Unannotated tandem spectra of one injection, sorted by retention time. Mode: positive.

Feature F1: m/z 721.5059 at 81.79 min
123.116 ... 6%; 136.168 ... 6%; 184.073 ... 100%; 185.077 ... 7%; 219.753 ... 5%;
239.144 ... 5%; 241.818 ... 5%; 319.099 ... 5%; 343.054 ... 7%; 384.433 ... 5%;
469.205 ... 5%; 488.225 ... 5%; 602.977 ... 4%; 641.989 ... 5%; 643.544 ... 5%

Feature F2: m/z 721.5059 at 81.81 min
184.128 ... 12%; 353.217 ... 8%; 357.287 ... 11%; 464.388 ... 6%; 507.232 ... 11%;
515.453 ... 9%; 529.509 ... 10%; 547.596 ... 7%; 549.468 ... 7%; 561.594 ... 6%;
563.760 ... 8%; 575.627 ... 9%; 579.901 ... 10%; 589.715 ... 6%; 594.514 ... 7%;
595.566 ... 24%; 597.655 ... 17%; 623.709 ... 7%; 636.438 ... 7%; 637.229 ... 8%;
647.564 ... 16%; 648.651 ... 10%; 653.851 ... 9%; 657.047 ... 7%; 661.046 ... 22%;
661.710 ... 23%; 662.612 ... 11%; 663.688 ... 12%; 677.496 ... 16%; 679.792 ... 6%;
686.619 ... 14%; 702.912 ... 36%; 703.763 ... 100%; 704.664 ... 52%; 705.626 ... 13%;
713.640 ... 6%

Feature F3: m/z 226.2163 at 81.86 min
100.135 ... 27%; 114.129 ... 2%; 122.098 ... 2%; 123.141 ... 6%; 127.044 ... 5%;
141.088 ... 22%; 142.095 ... 2%; 150.075 ... 24%; 155.059 ... 7%; 165.096 ... 3%;
166.088 ... 92%; 167.119 ... 100%; 168.188 ... 4%; 169.192 ... 6%; 184.107 ... 7%;
185.078 ... 3%; 194.128 ... 2%; 198.201 ... 4%; 208.116 ... 35%; 209.217 ... 15%

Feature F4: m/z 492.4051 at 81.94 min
213.202 ... 4%; 237.232 ... 3%; 249.136 ... 3%; 269.210 ... 3%; 276.325 ... 3%;
291.321 ... 3%; 325.376 ... 9%; 333.196 ... 8%; 342.910 ... 15%; 357.380 ... 5%;
361.345 ... 7%; 385.853 ... 4%; 392.475 ... 3%; 402.146 ... 3%; 405.322 ... 10%;
407.289 ... 9%; 409.858 ... 7%; 419.329 ... 5%; 420.437 ... 5%; 429.348 ... 3%;
430.201 ... 5%; 432.418 ... 24%; 433.420 ... 27%; 435.308 ... 4%; 438.499 ... 6%;
439.514 ... 5%; 446.518 ... 13%; 447.479 ... 67%; 448.448 ... 12%; 451.355 ... 4%;
456.471 ... 10%; 457.441 ... 16%; 474.468 ... 100%; 475.429 ... 39%; 483.321 ... 6%;
484.080 ... 20%

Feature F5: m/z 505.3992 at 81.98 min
193.067 ... 3%; 209.215 ... 5%; 221.083 ... 3%; 281.148 ... 9%; 282.067 ... 4%;
283.131 ... 16%; 293.212 ... 3%; 341.168 ... 3%; 343.285 ... 3%; 379.354 ... 3%;
387.341 ... 3%; 389.419 ... 3%; 405.380 ... 8%; 417.236 ... 6%; 420.847 ... 6%;
427.206 ... 3%; 431.400 ... 6%; 441.420 ... 3%; 443.371 ... 5%; 445.373 ... 17%;
446.483 ... 4%; 447.409 ... 8%; 448.511 ... 6%; 460.493 ... 4%; 463.417 ... 5%;
464.263 ... 3%; 469.528 ... 12%; 470.541 ... 3%; 478.476 ... 3%; 486.819 ... 6%;
487.429 ... 100%; 488.378 ... 23%; 489.293 ... 8%; 495.946 ... 6%; 496.867 ... 13%;
497.493 ... 6%

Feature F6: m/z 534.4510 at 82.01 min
253.200 ... 7%; 433.301 ... 10%; 439.289 ... 9%; 447.428 ... 8%; 449.220 ... 12%;
450.256 ... 7%; 461.325 ... 17%; 475.534 ... 10%; 476.530 ... 8%; 481.005 ... 8%;
488.411 ... 8%; 493.309 ... 7%; 498.514 ... 10%; 499.490 ... 17%; 506.490 ... 7%;
515.877 ... 10%; 516.519 ... 100%; 517.382 ... 67%; 518.651 ... 9%; 525.919 ... 13%

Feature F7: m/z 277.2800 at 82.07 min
132.102 ... 34%; 146.121 ... 100%; 203.257 ... 3%; 221.177 ... 4%; 231.264 ... 3%;
235.197 ... 5%; 259.276 ... 15%

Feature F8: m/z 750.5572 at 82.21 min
184.080 ... 5%; 361.319 ... 15%; 364.420 ... 58%; 365.373 ... 4%; 387.179 ... 16%;
387.889 ... 7%; 390.411 ... 38%; 392.432 ... 17%; 430.504 ... 4%; 520.483 ... 9%;
537.589 ... 8%; 549.546 ... 8%; 602.592 ... 4%; 609.705 ... 10%; 618.598 ... 6%;
620.648 ... 6%; 621.553 ... 5%; 626.697 ... 37%; 633.946 ... 5%; 652.671 ... 6%;
662.794 ... 6%; 663.739 ... 7%; 664.661 ... 8%; 665.514 ... 9%; 674.876 ... 6%;
687.561 ... 5%; 690.508 ... 23%; 691.663 ... 9%; 693.843 ... 5%; 707.681 ... 11%;
715.055 ... 16%; 715.887 ... 13%; 721.321 ... 6%; 732.687 ... 100%; 733.506 ... 34%;
734.420 ... 4%

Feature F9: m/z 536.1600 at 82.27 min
147.065 ... 3%; 149.045 ... 43%; 167.055 ... 12%; 221.084 ... 10%; 223.063 ... 11%;
225.042 ... 2%; 239.094 ... 6%; 281.051 ... 59%; 297.082 ... 3%; 299.061 ... 100%;
320.919 ... 3%; 326.965 ... 3%; 341.017 ... 8%; 344.975 ... 13%; 359.028 ... 16%;
415.036 ... 56%; 417.856 ... 7%; 451.861 ... 2%; 476.869 ... 16%; 503.106 ... 9%

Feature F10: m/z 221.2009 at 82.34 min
117.921 ... 1%; 137.059 ... 1%; 151.123 ... 1%; 160.926 ... 2%; 161.096 ... 1%;
165.054 ... 1%; 175.112 ... 1%; 177.048 ... 1%; 179.106 ... 1%; 192.162 ... 2%;
193.121 ... 1%; 221.201 ... 100%

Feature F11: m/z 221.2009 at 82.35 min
107.111 ... 2%; 109.149 ... 5%; 118.142 ... 10%; 135.158 ... 5%; 149.140 ... 7%;
150.195 ... 10%; 151.111 ... 9%; 153.121 ... 6%; 161.087 ... 38%; 162.128 ... 3%;
163.213 ... 27%; 164.147 ... 5%; 165.119 ... 66%; 166.053 ... 4%; 179.197 ... 28%;
185.132 ... 17%; 189.230 ... 15%; 193.186 ... 8%; 203.125 ... 100%; 204.169 ... 6%

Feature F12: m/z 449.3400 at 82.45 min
100.129 ... 14%; 111.128 ... 8%; 123.021 ... 7%; 150.077 ... 6%; 166.976 ... 7%;
181.177 ... 6%; 191.215 ... 5%; 197.189 ... 7%; 249.218 ... 5%; 289.127 ... 38%;
290.295 ... 91%; 291.239 ... 100%; 307.108 ... 8%; 308.352 ... 20%; 309.347 ... 27%;
337.368 ... 11%; 351.236 ... 8%; 361.314 ... 5%; 364.244 ... 10%; 370.443 ... 5%;
375.364 ... 9%; 385.391 ... 7%; 389.293 ... 52%; 390.339 ... 12%; 391.340 ... 20%;
393.261 ... 14%; 395.195 ... 5%; 401.235 ... 5%; 406.297 ... 5%; 407.457 ... 6%;
413.469 ... 15%; 414.353 ... 8%; 429.677 ... 7%; 430.811 ... 16%; 432.440 ... 26%;
433.227 ... 25%

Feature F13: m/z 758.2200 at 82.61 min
149.044 ... 15%; 167.055 ... 5%; 184.073 ... 100%; 221.084 ... 10%; 225.042 ... 8%;
239.094 ... 7%; 281.050 ... 21%; 295.102 ... 2%; 299.061 ... 37%; 341.017 ... 11%;
344.975 ... 3%; 355.069 ... 19%; 359.028 ... 22%; 415.036 ... 21%; 429.088 ... 11%;
475.004 ... 2%; 503.107 ... 5%

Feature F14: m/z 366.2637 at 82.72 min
111.062 ... 4%; 128.089 ... 3%; 164.076 ... 5%; 171.132 ... 5%; 172.098 ... 5%;
189.170 ... 3%; 191.064 ... 4%; 226.273 ... 4%; 234.170 ... 3%; 239.978 ... 6%;
248.249 ... 3%; 249.306 ... 7%; 251.211 ... 3%; 254.142 ... 3%; 258.309 ... 3%;
262.268 ... 5%; 264.282 ... 8%; 278.317 ... 4%; 279.929 ... 7%; 281.165 ... 11%;
293.258 ... 5%; 296.327 ... 7%; 303.246 ... 3%; 306.296 ... 11%; 307.286 ... 7%;
308.300 ... 25%; 309.212 ... 9%; 310.068 ... 4%; 320.326 ... 6%; 321.105 ... 4%;
323.341 ... 3%; 324.235 ... 6%; 330.294 ... 9%; 348.264 ... 100%; 349.366 ... 66%;
350.362 ... 8%

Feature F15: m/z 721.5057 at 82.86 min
98.985 ... 4%; 123.829 ... 4%; 164.887 ... 4%; 184.073 ... 100%; 185.076 ... 11%;
191.010 ... 4%; 223.746 ... 4%; 230.002 ... 3%; 286.719 ... 4%; 382.310 ... 5%;
415.049 ... 5%; 489.682 ... 5%; 567.263 ... 4%; 571.302 ... 4%; 597.498 ... 5%;
623.594 ... 4%; 658.558 ... 4%

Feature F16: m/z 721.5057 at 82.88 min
184.127 ... 21%; 295.236 ... 8%; 377.321 ... 7%; 397.489 ... 7%; 431.190 ... 7%;
435.418 ... 7%; 443.264 ... 10%; 551.118 ... 7%; 563.535 ... 7%; 571.190 ... 6%;
574.692 ... 8%; 578.648 ... 9%; 580.586 ... 9%; 587.579 ... 11%; 591.746 ... 8%;
595.350 ... 30%; 596.631 ... 7%; 607.067 ... 9%; 607.710 ... 6%; 623.542 ... 9%;
633.603 ... 14%; 635.379 ... 18%; 636.717 ... 12%; 643.893 ... 12%; 660.511 ... 12%;
661.517 ... 29%; 663.401 ... 30%; 665.543 ... 9%; 675.796 ... 11%; 678.612 ... 7%;
685.048 ... 19%; 685.823 ... 13%; 686.889 ... 12%; 703.167 ... 47%; 704.057 ... 100%;
704.933 ... 32%

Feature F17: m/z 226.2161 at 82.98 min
123.140 ... 6%; 141.160 ... 27%; 150.137 ... 16%; 166.137 ... 81%; 167.156 ... 100%;
168.217 ... 6%; 180.195 ... 2%; 183.888 ... 8%; 185.006 ... 4%; 208.204 ... 31%;
209.214 ... 20%

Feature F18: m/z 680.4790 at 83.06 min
323.321 ... 4%; 357.373 ... 11%; 423.407 ... 4%; 424.303 ... 9%; 427.282 ... 5%;
450.517 ... 6%; 479.519 ... 5%; 493.514 ... 5%; 541.438 ... 4%; 556.906 ... 5%;
568.552 ... 10%; 574.539 ... 4%; 576.275 ... 11%; 581.546 ... 5%; 592.561 ... 5%;
593.836 ... 14%; 595.302 ... 8%; 596.632 ... 5%; 603.505 ... 14%; 604.752 ... 13%;
606.660 ... 4%; 608.649 ... 8%; 620.598 ... 14%; 621.609 ... 9%; 622.548 ... 19%;
623.530 ... 5%; 624.603 ... 49%; 631.995 ... 6%; 636.227 ... 9%; 644.595 ... 5%;
645.864 ... 8%; 659.625 ... 9%; 662.560 ... 100%; 663.584 ... 63%; 665.595 ... 5%;
671.823 ... 5%

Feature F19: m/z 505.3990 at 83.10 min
135.125 ... 3%; 185.195 ... 3%; 188.979 ... 5%; 221.223 ... 7%; 223.182 ... 9%;
281.169 ... 11%; 282.313 ... 6%; 283.202 ... 17%; 343.229 ... 3%; 344.410 ... 3%;
349.397 ... 4%; 355.024 ... 3%; 389.212 ... 4%; 393.466 ... 3%; 405.412 ... 3%;
417.304 ... 30%; 418.984 ... 6%; 420.330 ... 7%; 421.345 ... 4%; 429.153 ... 8%;
431.453 ... 5%; 433.397 ... 6%; 445.438 ... 27%; 447.372 ... 12%; 454.226 ... 4%;
462.399 ... 4%; 463.293 ... 4%; 464.314 ... 7%; 470.328 ... 6%; 473.519 ... 3%;
477.495 ... 5%; 487.447 ... 100%; 488.478 ... 19%; 489.257 ... 10%; 496.926 ... 19%;
499.071 ... 4%

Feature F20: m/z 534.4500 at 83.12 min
236.176 ... 5%; 348.358 ... 6%; 370.385 ... 5%; 385.306 ... 13%; 446.530 ... 10%;
447.480 ... 9%; 449.233 ... 8%; 450.160 ... 5%; 460.328 ... 8%; 473.546 ... 11%;
475.904 ... 17%; 476.563 ... 6%; 477.328 ... 5%; 478.537 ... 6%; 492.764 ... 6%;
498.701 ... 7%; 499.478 ... 8%; 516.592 ... 100%; 517.426 ... 39%; 525.902 ... 8%

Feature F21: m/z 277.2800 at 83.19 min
132.075 ... 36%; 146.110 ... 100%; 203.231 ... 4%; 219.107 ... 2%; 221.133 ... 4%;
235.253 ... 4%; 259.231 ... 13%

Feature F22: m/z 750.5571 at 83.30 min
184.128 ... 11%; 300.306 ... 8%; 359.329 ... 13%; 361.316 ... 11%; 364.364 ... 42%;
387.263 ... 48%; 390.393 ... 60%; 392.401 ... 11%; 433.673 ... 8%; 464.912 ... 9%;
483.394 ... 7%; 491.415 ... 8%; 524.371 ... 8%; 542.544 ... 7%; 562.606 ... 18%;
564.792 ... 8%; 584.404 ... 11%; 585.518 ... 7%; 609.890 ... 12%; 625.922 ... 12%;
626.773 ... 38%; 627.726 ... 16%; 632.861 ... 8%; 652.637 ... 8%; 662.966 ... 15%;
665.315 ... 20%; 665.922 ... 15%; 679.520 ... 7%; 686.730 ... 11%; 690.510 ... 28%;
707.636 ... 30%; 715.668 ... 15%; 730.757 ... 13%; 732.123 ... 31%; 732.770 ... 100%;
733.817 ... 48%

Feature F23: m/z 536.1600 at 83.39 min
147.065 ... 3%; 149.045 ... 51%; 167.055 ... 16%; 221.084 ... 10%; 223.063 ... 11%;
225.042 ... 4%; 239.094 ... 7%; 281.051 ... 61%; 299.061 ... 100%; 320.918 ... 3%;
326.964 ... 5%; 341.017 ... 8%; 344.975 ... 20%; 355.069 ... 3%; 358.844 ... 2%;
359.028 ... 15%; 415.036 ... 45%; 417.856 ... 10%; 476.869 ... 10%; 503.106 ... 3%

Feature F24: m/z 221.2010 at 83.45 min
117.921 ... 1%; 137.059 ... 1%; 151.122 ... 1%; 160.926 ... 1%; 161.132 ... 1%;
165.054 ... 1%; 175.112 ... 1%; 177.048 ... 1%; 179.106 ... 1%; 192.162 ... 2%;
193.121 ... 1%; 221.201 ... 100%

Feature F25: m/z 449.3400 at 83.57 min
85.110 ... 9%; 86.118 ... 4%; 99.134 ... 8%; 141.134 ... 42%; 142.123 ... 25%;
149.078 ... 4%; 151.020 ... 3%; 235.182 ... 3%; 256.244 ... 3%; 263.326 ... 4%;
287.325 ... 5%; 289.041 ... 18%; 290.235 ... 45%; 291.292 ... 42%; 305.320 ... 7%;
307.242 ... 6%; 308.311 ... 17%; 309.347 ... 15%; 323.099 ... 3%; 337.372 ... 3%;
360.239 ... 3%; 361.290 ... 5%; 365.359 ... 4%; 373.389 ... 5%; 379.871 ... 3%;
387.111 ... 5%; 389.401 ... 19%; 390.443 ... 3%; 391.366 ... 14%; 393.304 ... 5%;
407.434 ... 4%; 414.273 ... 3%; 417.287 ... 3%; 431.423 ... 100%; 432.448 ... 13%;
433.238 ... 21%

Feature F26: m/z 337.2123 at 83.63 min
125.142 ... 2%; 149.171 ... 3%; 151.110 ... 2%; 169.103 ... 3%; 177.179 ... 3%;
179.126 ... 13%; 188.116 ... 3%; 189.218 ... 4%; 191.214 ... 11%; 222.115 ... 4%;
233.251 ... 5%; 239.199 ... 3%; 245.270 ... 2%; 249.204 ... 4%; 251.257 ... 5%;
252.116 ... 2%; 259.174 ... 2%; 263.321 ... 7%; 271.246 ... 3%; 274.162 ... 2%;
275.251 ... 3%; 277.209 ... 24%; 278.229 ... 3%; 279.166 ... 11%; 281.099 ... 5%;
291.227 ... 10%; 294.291 ... 7%; 295.236 ... 16%; 301.277 ... 7%; 305.162 ... 2%;
307.336 ... 3%; 318.186 ... 3%; 319.275 ... 100%; 320.333 ... 13%

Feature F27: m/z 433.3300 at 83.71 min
98.984 ... 100%; 208.953 ... 11%; 210.950 ... 14%

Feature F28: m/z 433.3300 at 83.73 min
127.127 ... 13%; 141.139 ... 9%; 149.061 ... 4%; 208.922 ... 8%; 211.022 ... 10%;
275.204 ... 22%; 289.201 ... 23%; 293.238 ... 3%; 303.333 ... 2%; 307.292 ... 4%;
319.067 ... 10%; 320.957 ... 100%; 322.040 ... 6%; 322.964 ... 85%; 323.971 ... 4%;
344.980 ... 5%; 373.426 ... 3%; 375.363 ... 2%; 401.254 ... 2%; 415.367 ... 24%;
416.367 ... 10%

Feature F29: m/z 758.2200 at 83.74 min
149.044 ... 15%; 167.055 ... 4%; 184.073 ... 100%; 221.084 ... 12%; 225.042 ... 10%;
239.094 ... 7%; 281.051 ... 19%; 285.009 ... 3%; 299.061 ... 37%; 341.017 ... 11%;
344.975 ... 4%; 355.069 ... 17%; 359.028 ... 21%; 415.035 ... 21%; 429.087 ... 12%;
475.003 ... 2%; 503.108 ... 6%

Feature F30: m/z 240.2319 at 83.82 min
86.094 ... 5%; 123.130 ... 2%; 136.171 ... 3%; 137.089 ... 2%; 140.847 ... 12%;
164.186 ... 16%; 169.221 ... 3%; 180.175 ... 19%; 181.161 ... 100%; 181.984 ... 3%;
198.256 ... 4%; 222.170 ... 17%; 223.252 ... 15%

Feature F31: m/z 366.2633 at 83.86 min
149.185 ... 3%; 176.177 ... 4%; 182.233 ... 5%; 234.230 ... 2%; 249.249 ... 10%;
250.255 ... 4%; 251.194 ... 2%; 252.247 ... 4%; 260.179 ... 4%; 262.253 ... 3%;
266.148 ... 5%; 279.213 ... 7%; 281.176 ... 4%; 290.306 ... 5%; 292.341 ... 3%;
295.200 ... 3%; 296.355 ... 6%; 303.161 ... 4%; 304.313 ... 9%; 305.300 ... 4%;
306.321 ... 16%; 307.226 ... 7%; 308.254 ... 8%; 309.309 ... 14%; 320.198 ... 4%;
321.374 ... 6%; 323.038 ... 6%; 330.283 ... 7%; 331.319 ... 9%; 334.001 ... 4%;
337.188 ... 5%; 338.363 ... 8%; 340.347 ... 3%; 348.379 ... 100%; 349.375 ... 57%;
350.428 ... 5%

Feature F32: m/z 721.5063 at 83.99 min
113.952 ... 5%; 123.042 ... 7%; 184.073 ... 100%; 185.075 ... 11%; 198.900 ... 4%;
271.877 ... 4%; 370.902 ... 4%; 389.986 ... 4%; 393.288 ... 4%; 495.062 ... 4%

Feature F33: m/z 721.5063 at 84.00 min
373.169 ... 7%; 486.404 ... 9%; 493.439 ... 8%; 533.557 ... 7%; 537.473 ... 7%;
548.702 ... 8%; 549.343 ... 7%; 565.518 ... 11%; 575.545 ... 9%; 580.661 ... 8%;
590.602 ... 10%; 595.515 ... 45%; 598.734 ... 8%; 606.679 ... 15%; 614.738 ... 8%;
623.781 ... 8%; 629.705 ... 7%; 633.493 ... 9%; 636.482 ... 8%; 637.303 ... 9%;
645.626 ... 9%; 647.595 ... 12%; 658.494 ... 9%; 661.045 ... 26%; 661.674 ... 46%;
662.575 ... 15%; 663.445 ... 30%; 666.066 ... 8%; 667.810 ... 8%; 675.871 ... 14%;
677.884 ... 9%; 685.616 ... 21%; 686.902 ... 22%; 702.799 ... 26%; 703.660 ... 100%;
704.692 ... 54%

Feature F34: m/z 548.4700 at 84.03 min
106.891 ... 63%; 120.996 ... 89%; 127.126 ... 72%; 131.121 ... 62%; 133.087 ... 100%;
177.025 ... 73%; 182.156 ... 60%; 191.120 ... 92%; 202.999 ... 85%; 305.141 ... 95%;
306.142 ... 82%; 317.371 ... 74%; 349.906 ... 77%; 366.273 ... 75%

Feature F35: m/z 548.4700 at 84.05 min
178.172 ... 8%; 221.217 ... 7%; 255.153 ... 8%; 266.184 ... 5%; 289.173 ... 7%;
305.349 ... 12%; 306.250 ... 8%; 333.325 ... 6%; 361.339 ... 17%; 378.369 ... 4%;
417.333 ... 6%; 418.334 ... 11%; 419.446 ... 6%; 422.393 ... 5%; 443.295 ... 5%;
460.274 ... 8%; 463.521 ... 13%; 471.427 ... 9%; 474.288 ... 5%; 475.429 ... 63%;
488.392 ... 10%; 489.515 ... 14%; 490.465 ... 25%; 491.362 ... 10%; 502.488 ... 7%;
503.507 ... 5%; 504.298 ... 5%; 505.541 ... 5%; 506.420 ... 7%; 512.603 ... 16%;
514.572 ... 6%; 521.353 ... 5%; 530.450 ... 100%; 531.462 ... 94%; 532.133 ... 5%;
540.033 ... 4%

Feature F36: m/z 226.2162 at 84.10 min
86.115 ... 34%; 100.103 ... 26%; 123.155 ... 12%; 141.106 ... 24%; 141.979 ... 3%;
150.138 ... 25%; 152.100 ... 3%; 154.198 ... 2%; 166.119 ... 100%; 167.152 ... 98%;
168.083 ... 6%; 180.147 ... 4%; 184.222 ... 14%; 185.202 ... 2%; 198.122 ... 4%;
207.166 ... 6%; 208.174 ... 35%; 209.234 ... 20%

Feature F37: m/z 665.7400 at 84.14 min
338.377 ... 2%; 352.393 ... 45%; 353.396 ... 21%; 356.388 ... 5%; 357.391 ... 3%;
646.720 ... 12%; 647.725 ... 15%; 665.735 ... 100%

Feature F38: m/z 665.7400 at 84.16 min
311.321 ... 3%; 352.421 ... 8%; 353.368 ... 7%; 542.711 ... 2%; 552.437 ... 5%;
553.488 ... 8%; 605.458 ... 3%; 607.544 ... 4%; 608.519 ... 24%; 609.485 ... 100%;
610.547 ... 2%; 630.637 ... 7%; 631.312 ... 3%; 646.858 ... 28%; 647.817 ... 37%;
648.811 ... 18%

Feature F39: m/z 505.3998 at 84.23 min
209.130 ... 3%; 211.073 ... 3%; 251.129 ... 4%; 271.228 ... 4%; 279.182 ... 4%;
281.151 ... 6%; 283.171 ... 18%; 311.284 ... 3%; 331.090 ... 3%; 379.314 ... 8%;
401.163 ... 3%; 404.759 ... 4%; 409.387 ... 5%; 411.286 ... 3%; 417.157 ... 8%;
419.418 ... 5%; 420.292 ... 7%; 427.275 ... 4%; 431.402 ... 7%; 432.392 ... 4%;
434.330 ... 4%; 443.190 ... 8%; 444.238 ... 7%; 445.407 ... 21%; 446.337 ... 4%;
447.411 ... 20%; 461.278 ... 5%; 463.429 ... 7%; 471.244 ... 7%; 473.550 ... 5%;
486.369 ... 3%; 487.488 ... 100%; 488.411 ... 41%; 489.278 ... 5%; 496.960 ... 27%;
498.090 ... 3%

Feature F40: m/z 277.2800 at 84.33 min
132.100 ... 36%; 146.142 ... 100%; 203.181 ... 6%; 217.148 ... 5%; 221.158 ... 2%;
235.224 ... 3%; 249.255 ... 2%; 259.164 ... 17%; 260.059 ... 3%

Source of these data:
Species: Homo sapiens
MS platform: LTQ Orbitrap Velos
Preparation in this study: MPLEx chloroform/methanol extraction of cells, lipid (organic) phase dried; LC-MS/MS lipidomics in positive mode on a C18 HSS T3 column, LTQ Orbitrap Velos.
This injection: material: primary lung fibroblasts; method: lipidomics LC-MS/MS, HSST3 column, positive mode; treatment: mock infection (control); time: 12 h
Study: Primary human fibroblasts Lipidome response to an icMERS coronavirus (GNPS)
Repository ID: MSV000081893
